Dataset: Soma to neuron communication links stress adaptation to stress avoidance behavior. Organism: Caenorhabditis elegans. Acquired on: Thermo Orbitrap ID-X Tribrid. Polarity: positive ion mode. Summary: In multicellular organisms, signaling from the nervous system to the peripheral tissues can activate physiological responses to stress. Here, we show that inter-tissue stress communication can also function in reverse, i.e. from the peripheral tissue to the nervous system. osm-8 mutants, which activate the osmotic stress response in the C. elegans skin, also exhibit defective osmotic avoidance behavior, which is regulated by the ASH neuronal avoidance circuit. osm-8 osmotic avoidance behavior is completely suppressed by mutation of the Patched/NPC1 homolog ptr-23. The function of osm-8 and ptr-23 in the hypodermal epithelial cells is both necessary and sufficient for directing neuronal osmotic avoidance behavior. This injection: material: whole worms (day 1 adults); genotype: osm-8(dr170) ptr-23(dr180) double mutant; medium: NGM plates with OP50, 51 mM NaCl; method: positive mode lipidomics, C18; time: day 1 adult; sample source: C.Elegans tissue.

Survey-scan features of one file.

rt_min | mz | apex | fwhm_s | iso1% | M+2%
1.10 | 463.8013 | 9.7e5 | 6 | 36 | -
1.10 | 415.1772 | 5.7e5 | 12 | - | -
1.10 | 447.2568 | 4.9e5 | 18 | - | -
1.10 | 297.1329 | 4.7e5 | 15 | - | -
1.10 | 340.2481 | 3.4e5 | 12 | - | -
1.10 | 518.3384 | 3.4e5 | 8 | - | -
1.10 | 485.2378 | 3.1e5 | 11 | - | -
1.10 | 813.4488 | 3.0e5 | 8 | - | -
1.10 | 449.3479 | 2.7e5 | 8 | - | -
1.10 | 340.2115 | 2.5e5 | 11 | - | -
1.13 | 432.2220 | 9.6e5 | 11 | - | -
1.13 | 502.2644 | 7.8e5 | 8 | - | -
1.13 | 520.2748 | 5.0e5 | 6 | - | -
1.13 | 341.1955 | 4.6e5 | 14 | - | -
1.13 | 358.2220 | 3.7e5 | 12 | - | -
1.13 | 507.2196 | 3.5e5 | 8 | - | -
1.13 | 325.2371 | 3.5e5 | 50 | - | -
1.13 | 252.1956 | 2.9e5 | 31 | - | -
1.13 | 311.1853 | 2.5e5 | 198 | - | -
1.13 | 448.2333 | 1.9e5 | 17 | - | -
1.16 | 453.2089 | 6.3e5 | 14 | - | -
1.16 | 502.2793 | 4.0e5 | 18 | - | -
1.16 | 598.3821 | 3.7e5 | 24 | - | -
1.16 | 486.2849 | 3.3e5 | 14 | - | -
1.16 | 431.2059 | 2.7e5 | 23 | - | -
1.16 | 285.2058 | 2.7e5 | 32 | - | -
1.16 | 932.5117 | 2.1e5 | 31 | - | -
1.18 | 277.1069 | 8.7e5 | 12 | - | -
1.18 | 531.1519 | 6.9e5 | 18 | - | -
1.18 | 472.2688 | 6.3e5 | 12 | - | -
1.18 | 501.2953 | 5.6e5 | 23 | - | -
1.18 | 279.1224 | 5.0e5 | 14 | - | -
1.18 | 446.2376 | 4.8e5 | 12 | - | -
1.18 | 290.2112 | 4.3e5 | 14 | - | -
1.18 | 757.4472 | 4.1e5 | 14 | - | -
1.18 | 457.2949 | 4.1e5 | 17 | - | -
1.18 | 533.1476 | 4.0e5 | 14 | - | -
1.18 | 353.2684 | 3.9e5 | 27 | - | -
1.18 | 435.1982 | 3.6e5 | 12 | - | -
1.18 | 912.5780 | 3.6e5 | 18 | - | -
1.18 | 415.4365 | 3.4e5 | 6 | - | -
1.18 | 279.2317 | 3.3e5 | 61 | - | -
1.18 | 476.2642 | 2.9e5 | 20 | - | -
1.18 | 263.1275 | 2.9e5 | 15 | - | -
1.18 | 264.1956 | 2.3e5 | 8 | - | -
1.18 | 299.1488 | 1.9e5 | 64 | - | -
1.18 | 916.5175 | 1.9e5 | 15 | - | -
1.18 | 327.2528 | 1.5e5 | 37 | - | -
1.21 | 250.1184 | 1.3e6 | 11 | 18 | -
1.21 | 446.2534 | 1.2e6 | 20 | - | -
1.21 | 460.2896 | 5.1e5 | 11 | - | -
1.21 | 281.2109 | 4.8e5 | 41 | - | -
1.21 | 268.2269 | 4.7e5 | 11 | - | -
1.21 | 414.9820 | 4.4e5 | 14 | - | -
1.21 | 664.3222 | 4.2e5 | 8 | - | -
1.21 | 468.3507 | 4.0e5 | 11 | - | -
1.21 | 926.5941 | 4.0e5 | 14 | - | -
1.21 | 431.9948 | 2.4e5 | 12 | - | -
1.21 | 335.2579 | 2.3e5 | 41 | - | -
1.21 | 437.1824 | 2.0e5 | 9 | - | -
1.23 | 415.1868 | 1.2e6 | 8 | - | -
1.23 | 545.3217 | 1.0e6 | 21 | 34 | -
1.23 | 415.2486 | 4.2e5 | 9 | - | -
1.23 | 281.1746 | 2.3e5 | 20 | - | -
1.26 | 334.2375 | 8.0e5 | 5 | - | -
1.26 | 598.8839 | 4.3e5 | 18 | - | -
1.26 | 548.3740 | 3.5e5 | 15 | - | -
1.28 | 438.2608 | 2.5e5 | 6 | - | -
1.28 | 272.1492 | 2.4e5 | 310 | - | -
1.28 | 412.3419 | 2.3e5 | 17 | - | -
1.28 | 344.2429 | 2.1e5 | 38 | - | -
1.31 | 283.1902 | 5.7e5 | 18 | - | -
1.31 | 283.2266 | 3.8e5 | 32 | - | -
1.31 | 293.2473 | 2.5e5 | 31 | - | -
1.31 | 266.2477 | 2.3e5 | 6 | - | -
1.31 | 283.1541 | 2.2e5 | 292 | - | -
1.31 | 365.2684 | 2.2e5 | 21 | - | -
1.31 | 313.2372 | 2.1e5 | 71 | - | -
1.31 | 328.2117 | 2.0e5 | 15 | - | -
1.31 | 377.3046 | 1.6e5 | 15 | - | -
1.31 | 263.2005 | 1.5e5 | 47 | - | -
1.31 | 332.1703 | 1.5e5 | 58 | - | -
1.33 | 387.1928 | 1.2e6 | 8 | 25 | -
1.33 | 334.1860 | 7.3e5 | 325 | - | -
1.33 | 307.2266 | 5.2e5 | 15 | - | -
1.33 | 270.2426 | 2.8e5 | 8 | - | -
1.33 | 293.2110 | 2.1e5 | 32 | - | -
1.33 | 289.2160 | 2.0e5 | 14 | - | -
1.33 | 409.1747 | 1.9e5 | 6 | - | -
1.33 | 409.3309 | 1.6e5 | 33 | - | -
1.33 | 261.1848 | 1.6e5 | 11 | - | -
1.33 | 386.2900 | 1.5e5 | 50 | - | -
1.36 | 743.4322 | 7.4e5 | 8 | 43 | -
1.36 | 513.8088 | 4.3e5 | 23 | - | -
1.36 | 274.1648 | 3.1e5 | 152 | - | -
1.36 | 504.2797 | 2.7e5 | 11 | - | -
1.36 | 1026.6103 | 2.5e5 | 20 | 66 | -
1.36 | 279.1955 | 1.9e5 | 23 | - | -
1.36 | 332.2430 | 1.4e5 | 141 | - | -
1.38 | 336.2016 | 4.1e5 | 319 | - | -
1.38 | 297.2422 | 4.1e5 | 41 | - | -
1.38 | 370.2949 | 3.7e5 | 14 | - | -
1.38 | 641.4366 | 3.6e5 | 9 | - | -
1.38 | 611.3897 | 3.4e5 | 11 | - | -
1.38 | 430.2697 | 2.0e5 | 9 | - | -
1.38 | 372.2742 | 2.0e5 | 52 | - | -
1.38 | 372.2379 | 1.7e5 | 49 | - | -
1.38 | 337.2370 | 1.6e5 | 43 | - | -
1.41 | 265.2160 | 3.9e5 | 26 | - | -
1.41 | 429.2269 | 3.5e5 | 14 | - | -
1.41 | 374.2173 | 2.8e5 | 316 | - | -
1.41 | 358.2950 | 2.6e5 | 18 | - | -
1.41 | 546.2694 | 2.5e5 | 8 | - | -
1.41 | 368.3157 | 2.5e5 | 15 | - | -
1.41 | 474.2488 | 2.2e5 | 9 | - | -
1.41 | 628.2961 | 2.0e5 | 9 | - | -
1.41 | 364.1884 | 1.9e5 | 8 | - | -
1.41 | 370.3314 | 1.6e5 | 49 | - | -
1.41 | 352.1965 | 1.6e5 | 143 | - | -
1.41 | 426.3212 | 1.5e5 | 32 | - | -
1.41 | 426.3576 | 1.5e5 | 43 | - | -
1.41 | 574.3005 | 1.4e5 | 9 | - | -
1.41 | 400.2692 | 1.4e5 | 50 | - | -
1.41 | 354.3001 | 1.4e5 | 41 | - | -
1.41 | 395.3153 | 1.4e5 | 47 | - | -
1.44 | 325.2736 | 3.3e5 | 47 | - | -
1.44 | 311.2579 | 2.6e5 | 30 | - | -
1.44 | 518.2746 | 2.4e5 | 8 | - | -
1.44 | 490.2431 | 2.0e5 | 14 | - | -
1.44 | 473.2166 | 1.6e5 | 6 | - | -
1.44 | 359.1785 | 1.6e5 | 12 | - | -
1.46 | 388.2414 | 1.0e6 | 11 | 24 | -
1.46 | 307.2629 | 4.3e5 | 20 | 22 | -
1.46 | 351.2432 | 3.2e5 | 21 | 72 | -
1.46 | 466.2922 | 2.5e5 | 9 | - | -
1.46 | 528.3092 | 1.6e5 | 9 | - | -
1.46 | 788.3633 | 1.4e5 | 11 | - | -
1.49 | 503.3244 | 1.5e6 | 9 | 28 | 34
1.49 | 567.3635 | 1.0e6 | 11 | 39 | -
1.49 | 1051.7144 | 1.0e6 | 12 | 65 | 24
1.49 | 625.4418 | 8.3e5 | 6 | 28 | -
1.49 | 354.2848 | 3.8e5 | 11 | - | -
1.49 | 564.3377 | 2.5e5 | 18 | - | -
1.49 | 454.2645 | 1.5e5 | 53 | - | -
1.51 | 516.3078 | 9.1e5 | 11 | 30 | -
1.51 | 584.3062 | 5.0e5 | 11 | 35 | -
1.51 | 561.2302 | 3.7e5 | 11 | 31 | -
1.51 | 323.2215 | 2.0e5 | 53 | - | -
1.51 | 288.2895 | 1.8e5 | 11 | - | -
1.51 | 540.3739 | 1.7e5 | 11 | - | -
1.51 | 597.3013 | 1.5e5 | 9 | - | -
1.54 | 309.2422 | 4.0e5 | 40 | 23 | -
1.54 | 253.2161 | 2.4e5 | 37 | - | -
1.54 | 506.2569 | 1.9e5 | 18 | - | -
1.54 | 496.3023 | 1.4e5 | 8 | - | -
1.54 | 562.3217 | 1.4e5 | 18 | - | -
1.56 | 674.3644 | 2.9e5 | 20 | 40 | -
1.56 | 702.3954 | 2.1e5 | 15 | - | -
1.56 | 534.2883 | 2.1e5 | 14 | - | -
1.56 | 378.2484 | 2.0e5 | 117 | - | -
1.56 | 376.1966 | 1.7e5 | 289 | - | -
1.56 | 444.2585 | 1.5e5 | 18 | - | -
1.59 | 251.2004 | 7.1e5 | 14 | 23 | -
1.59 | 613.4059 | 2.1e5 | 8 | - | -
1.59 | 309.2786 | 1.7e5 | 27 | - | -
1.61 | 318.1910 | 8.3e5 | 319 | 17 | -
1.61 | 564.2563 | 1.5e5 | 18 | - | -
1.61 | 506.3325 | 1.4e5 | 41 | - | -
1.64 | 641.4367 | 3.8e5 | 11 | - | -
1.64 | 492.3076 | 3.5e5 | 11 | - | -
1.64 | 711.4062 | 2.9e5 | 17 | 50 | -
1.64 | 285.1696 | 2.1e5 | 198 | - | -
1.64 | 491.2872 | 2.0e5 | 15 | - | -
1.64 | 271.1540 | 2.0e5 | 195 | - | -
1.64 | 516.2428 | 1.9e5 | 8 | - | -
1.64 | 438.2695 | 1.8e5 | 122 | - | -
1.64 | 474.3058 | 1.6e5 | 41 | - | -
1.64 | 361.1964 | 1.6e5 | 12 | - | -
1.66 | 489.2092 | 1.5e6 | 9 | 27 | -
1.66 | 467.2272 | 8.6e5 | 11 | 30 | -
1.66 | 554.3319 | 8.1e5 | 11 | 33 | -
1.66 | 559.3007 | 6.3e5 | 17 | 34 | -
1.66 | 696.3867 | 5.1e5 | 23 | 49 | -
1.66 | 587.3322 | 4.9e5 | 18 | 41 | -
1.66 | 525.2804 | 4.5e5 | 9 | 35 | -
1.66 | 266.1498 | 4.3e5 | 11 | - | -
1.66 | 576.3688 | 3.2e5 | 21 | 68 | -
1.66 | 510.2694 | 2.9e5 | 9 | - | -
1.66 | 600.3274 | 2.9e5 | 17 | 35 | -
1.66 | 374.2535 | 2.6e5 | 55 | - | -
1.66 | 568.3476 | 2.5e5 | 9 | - | -
1.66 | 413.1957 | 2.4e5 | 29 | - | -
1.66 | 478.3008 | 2.1e5 | 56 | - | -
1.66 | 257.1383 | 2.0e5 | 236 | - | -
1.66 | 321.2786 | 1.7e5 | 26 | - | -
1.66 | 505.1832 | 1.5e5 | 11 | - | -
1.66 | 478.2643 | 1.4e5 | 144 | - | -
1.69 | 395.2061 | 1.1e6 | 9 | 28 | -
1.69 | 452.3215 | 1.9e5 | 11 | - | -
1.69 | 656.3556 | 1.7e5 | 12 | - | -
1.71 | 857.4637 | 3.0e5 | 17 | 57 | -
1.71 | 432.2588 | 2.6e5 | 141 | - | -
1.71 | 416.2641 | 2.2e5 | 47 | - | -
1.71 | 294.2062 | 1.9e5 | 14 | - | -
1.71 | 414.2266 | 1.9e5 | 11 | - | -
1.71 | 324.2613 | 1.8e5 | 21 | - | -
1.71 | 629.4267 | 1.6e5 | 9 | - | -
1.71 | 260.1491 | 1.6e5 | 126 | - | -
1.71 | 327.1412 | 1.5e5 | 128 | - | -
1.74 | 384.3106 | 9.3e5 | 11 | 24 | -
1.74 | 388.2415 | 6.3e5 | 11 | 23 | -
1.74 | 442.2579 | 2.4e5 | 12 | - | -
1.74 | 251.1280 | 2.1e5 | 18 | - | -
1.74 | 455.1709 | 1.8e5 | 11 | - | -
1.74 | 390.2849 | 1.4e5 | 46 | - | -
1.76 | 362.2172 | 9.2e5 | 316 | - | -
1.76 | 446.3262 | 8.7e5 | 11 | 33 | -
1.76 | 298.3467 | 4.0e5 | 11 | - | -
1.76 | 384.3470 | 2.8e5 | 21 | - | -
1.76 | 367.3205 | 2.6e5 | 17 | - | -
1.76 | 385.1831 | 2.0e5 | 99 | - | -
1.76 | 364.1965 | 1.7e5 | 123 | - | -
1.76 | 269.1386 | 1.7e5 | 146 | - | -
1.76 | 345.1907 | 1.5e5 | 138 | - | -
1.76 | 255.2317 | 1.5e5 | 20 | - | -
1.79 | 433.1773 | 1.2e6 | 15 | 21 | 34
1.79 | 478.2352 | 1.2e6 | 14 | 27 | 31
1.79 | 564.3057 | 1.1e6 | 12 | 34 | -
1.79 | 267.2317 | 7.2e5 | 18 | 21 | -
1.79 | 450.2040 | 5.7e5 | 8 | 29 | 29
1.79 | 256.2270 | 5.0e5 | 12 | - | -
1.79 | 491.2307 | 3.1e5 | 8 | - | -
1.79 | 316.1753 | 2.4e5 | 143 | - | -
1.79 | 294.8609 | 2.0e5 | 24 | - | -
1.79 | 425.1116 | 1.4e5 | 14 | - | -
1.82 | 503.3244 | 1.3e6 | 11 | 26 | 33
1.82 | 472.2902 | 7.7e5 | 14 | 28 | -
1.82 | 450.2696 | 2.1e5 | 120 | - | -
1.82 | 904.5498 | 1.9e5 | 15 | - | -
1.82 | 443.2919 | 1.8e5 | 24 | - | -
1.82 | 728.4128 | 1.4e5 | 27 | - | -
1.82 | 778.4287 | 1.4e5 | 23 | - | -
1.84 | 480.3081 | 1.5e6 | 9 | 25 | -
1.84 | 323.2579 | 8.5e5 | 23 | - | -
1.84 | 522.2589 | 2.4e5 | 11 | - | -
1.84 | 379.2157 | 2.4e5 | 157 | - | -
1.84 | 342.3001 | 2.0e5 | 18 | - | -
1.84 | 954.4969 | 1.4e5 | 64 | 56 | -
1.87 | 372.3107 | 3.2e5 | 12 | - | -
1.87 | 598.3819 | 2.8e5 | 8 | - | -
1.87 | 422.3263 | 2.1e5 | 11 | - | -
1.87 | 274.2739 | 2.1e5 | 23 | - | -
1.87 | 491.7963 | 1.8e5 | 11 | 47 | -
1.87 | 402.2847 | 1.8e5 | 50 | - | -
1.87 | 678.3763 | 1.6e5 | 21 | - | -
1.87 | 530.3230 | 1.4e5 | 18 | - | -
1.89 | 640.3606 | 1.4e6 | 21 | 37 | 8
1.89 | 374.3263 | 1.2e6 | 11 | 28 | -
1.89 | 561.3637 | 1.2e6 | 14 | 69 | -
1.89 | 1121.7205 | 5.3e5 | 14 | 54 | -
1.89 | 430.9604 | 2.5e5 | 18 | 91 | -
1.89 | 452.2489 | 2.3e5 | 321 | - | -
1.89 | 440.3580 | 2.0e5 | 17 | - | -
1.89 | 340.2844 | 2.0e5 | 21 | - | -
1.89 | 428.3368 | 1.6e5 | 99 | - | -
1.92 | 378.2121 | 1.1e6 | 319 | - | -
1.92 | 396.3318 | 2.4e5 | 15 | - | -
1.92 | 540.3058 | 2.3e5 | 15 | 38 | -
1.92 | 484.3841 | 2.1e5 | 17 | - | -
1.92 | 355.2842 | 2.1e5 | 70 | - | -
1.92 | 281.2474 | 2.0e5 | 173 | - | -
1.92 | 938.5018 | 1.8e5 | 47 | - | -
1.92 | 329.1569 | 1.7e5 | 117 | - | -
1.94 | 357.2145 | 6.9e5 | 8 | 36 | -
1.94 | 735.4035 | 5.9e5 | 8 | 30 | -
1.94 | 268.2634 | 4.6e5 | 11 | - | -
1.94 | 286.2739 | 4.4e5 | 12 | - | -
1.94 | 402.2485 | 2.5e5 | 122 | - | -
1.94 | 742.4765 | 1.7e5 | 11 | - | -
1.97 | 476.2767 | 5.5e5 | 14 | 34 | -
1.97 | 645.9371 | 5.2e5 | 15 | 80 | -
1.97 | 438.2612 | 2.2e5 | 6 | - | -
1.99 | 567.3637 | 9.6e5 | 14 | 36 | -
1.99 | 328.2035 | 3.1e5 | 12 | - | -
1.99 | 654.3764 | 2.3e5 | 21 | 31 | -
1.99 | 464.2766 | 1.8e5 | 6 | - | -
1.99 | 646.9404 | 1.8e5 | 15 | - | -
2.02 | 468.3083 | 1.6e6 | 11 | 25 | -
2.02 | 267.1718 | 1.1e6 | 12 | 11 | -
2.02 | 269.2474 | 3.8e5 | 20 | - | -
2.02 | 286.1566 | 2.4e5 | 9 | - | -
2.02 | 352.3056 | 1.8e5 | 12 | - | -
2.02 | 335.2791 | 1.8e5 | 15 | - | -
2.02 | 308.2794 | 1.7e5 | 12 | - | -
2.02 | 528.2717 | 1.7e5 | 6 | - | -
2.04 | 334.1779 | 6.9e5 | 12 | 21 | 32
2.04 | 506.3234 | 6.6e5 | 11 | 33 | -
2.04 | 291.2529 | 4.2e5 | 15 | 19 | -
2.04 | 923.5100 | 1.6e5 | 93 | - | -
2.07 | 398.3263 | 3.3e5 | 14 | - | -
2.07 | 616.3605 | 3.0e5 | 26 | 40 | -
2.09 | 281.1654 | 1.7e5 | 15 | - | -
2.09 | 448.3419 | 1.4e5 | 20 | - | -
2.12 | 682.3712 | 4.8e5 | 21 | 39 | -
2.12 | 666.3767 | 3.1e5 | 18 | 43 | -
2.12 | 922.5064 | 2.8e5 | 73 | - | -
2.12 | 605.3898 | 2.4e5 | 33 | 59 | -
2.12 | 279.1488 | 1.6e5 | 11 | - | -
2.14 | 270.2427 | 1.5e6 | 12 | 20 | -
2.14 | 426.2615 | 4.6e5 | 8 | - | -
2.14 | 698.4027 | 2.8e5 | 30 | 42 | -
2.14 | 736.4189 | 2.0e5 | 18 | - | -
2.14 | 326.2688 | 2.0e5 | 21 | - | -
2.17 | 317.1148 | 1.3e6 | 11 | 16 | 6
2.17 | 579.2927 | 1.0e6 | 11 | 38 | 9
2.17 | 399.2503 | 7.1e5 | 11 | 20 | -
2.17 | 452.2770 | 5.2e5 | 8 | 27 | -
2.17 | 395.0997 | 4.1e5 | 15 | - | -
2.17 | 397.0949 | 1.6e5 | 14 | - | -
2.17 | 377.1269 | 1.6e5 | 15 | - | -
2.19 | 386.3263 | 2.9e5 | 12 | - | -
2.19 | 294.2426 | 1.6e5 | 11 | - | -
2.22 | 258.2426 | 5.0e5 | 11 | - | -
2.22 | 516.3058 | 1.6e5 | 8 | - | -
2.25 | 566.3213 | 2.8e5 | 23 | - | -
2.25 | 314.2689 | 1.4e5 | 12 | - | -
2.27 | 692.3920 | 5.4e5 | 21 | 45 | -
2.27 | 295.2630 | 3.5e5 | 21 | - | -
2.27 | 634.3703 | 1.6e5 | 14 | - | -
2.27 | 466.3009 | 1.5e5 | 29 | - | -
2.30 | 436.2539 | 3.8e5 | 122 | - | -
2.30 | 267.1591 | 2.7e5 | 380 | - | -
2.30 | 320.2583 | 2.3e5 | 14 | - | -
2.30 | 391.3205 | 2.1e5 | 21 | - | -
2.30 | 351.2528 | 2.0e5 | 35 | - | -
2.30 | 739.9712 | 2.0e5 | 27 | - | -
2.30 | 542.4260 | 1.9e5 | 20 | - | -
2.30 | 414.3212 | 1.4e5 | 56 | - | -
2.30 | 658.3711 | 1.4e5 | 39 | - | -
2.30 | 1040.6263 | 1.4e5 | 21 | - | -
2.32 | 440.2770 | 6.3e5 | 8 | - | -
2.32 | 598.3820 | 3.1e5 | 8 | 76 | -
2.32 | 643.3800 | 2.5e5 | 27 | - | -
2.32 | 498.3998 | 2.3e5 | 23 | - | -
2.32 | 351.2892 | 2.3e5 | 64 | - | -
2.32 | 311.1461 | 1.6e5 | 132 | - | -
2.32 | 341.1569 | 1.6e5 | 131 | - | -
2.32 | 397.1832 | 1.5e5 | 67 | - | -
2.35 | 424.3420 | 5.9e5 | 11 | 21 | -
2.35 | 300.3259 | 2.4e5 | 12 | - | -
2.35 | 532.3385 | 1.9e5 | 9 | - | -
2.35 | 730.4284 | 1.6e5 | 21 | - | -
2.35 | 636.3864 | 1.6e5 | 12 | - | -
2.37 | 502.2924 | 1.5e6 | 8 | 28 | -
2.37 | 706.4076 | 1.1e6 | 18 | 37 | 11
2.37 | 504.3061 | 3.7e5 | 9 | - | -
2.40 | 682.4076 | 6.5e5 | 24 | 42 | -
2.40 | 642.3766 | 6.2e5 | 27 | - | -
2.40 | 454.3736 | 3.6e5 | 21 | 22 | -
2.40 | 410.3475 | 3.4e5 | 20 | - | -
2.40 | 520.8166 | 2.3e5 | 14 | 58 | -
2.40 | 388.3420 | 1.7e5 | 24 | - | -
2.40 | 689.9632 | 1.6e5 | 49 | 89 | -
2.42 | 366.3212 | 2.2e5 | 17 | - | -
2.42 | 492.2802 | 2.0e5 | 163 | - | -
2.42 | 330.2274 | 1.8e5 | 87 | - | -
2.42 | 380.2387 | 1.7e5 | 11 | - | -
2.45 | 513.8089 | 3.7e5 | 8 | 78 | -
2.45 | 674.4023 | 3.7e5 | 14 | 40 | -
2.45 | 337.2736 | 3.5e5 | 11 | - | -
2.45 | 500.2748 | 2.9e5 | 6 | - | -
2.45 | 1026.6104 | 2.4e5 | 9 | - | -
2.47 | 305.2685 | 6.4e5 | 15 | 19 | -
2.47 | 272.2947 | 6.0e5 | 11 | 20 | -
2.47 | 655.8998 | 3.2e5 | 24 | - | -
2.47 | 668.3924 | 2.8e5 | 43 | 43 | -
2.47 | 476.3115 | 1.9e5 | 9 | - | -
2.47 | 888.5010 | 1.5e5 | 46 | - | -
2.50 | 542.3216 | 8.5e5 | 11 | 27 | -
2.50 | 296.2583 | 5.5e5 | 12 | 26 | -
2.50 | 349.2948 | 2.8e5 | 20 | - | -
2.50 | 327.2504 | 2.0e5 | 14 | - | -
2.50 | 416.3004 | 1.5e5 | 59 | - | -
2.52 | 440.2770 | 8.8e5 | 8 | - | -
2.52 | 684.3865 | 2.1e5 | 21 | - | -
2.52 | 740.4729 | 1.8e5 | 30 | - | -
2.52 | 656.3901 | 1.7e5 | 27 | - | -
2.52 | 350.3264 | 1.6e5 | 18 | - | -
2.52 | 600.4679 | 1.5e5 | 24 | - | -
2.52 | 346.1859 | 1.5e5 | 132 | - | -
2.55 | 376.2328 | 5.0e5 | 151 | - | -
2.55 | 258.2215 | 3.6e5 | 11 | - | -
2.55 | 906.5118 | 2.5e5 | 90 | 59 | -
2.55 | 462.2694 | 2.5e5 | 62 | - | -
2.55 | 322.2950 | 2.1e5 | 12 | - | -
2.55 | 261.2423 | 1.6e5 | 14 | - | -
2.55 | 502.2739 | 1.6e5 | 12 | - | -
2.55 | 718.4073 | 1.5e5 | 21 | - | -
2.58 | 326.3780 | 5.4e5 | 11 | 21 | -
2.58 | 580.3602 | 5.2e5 | 14 | 31 | -
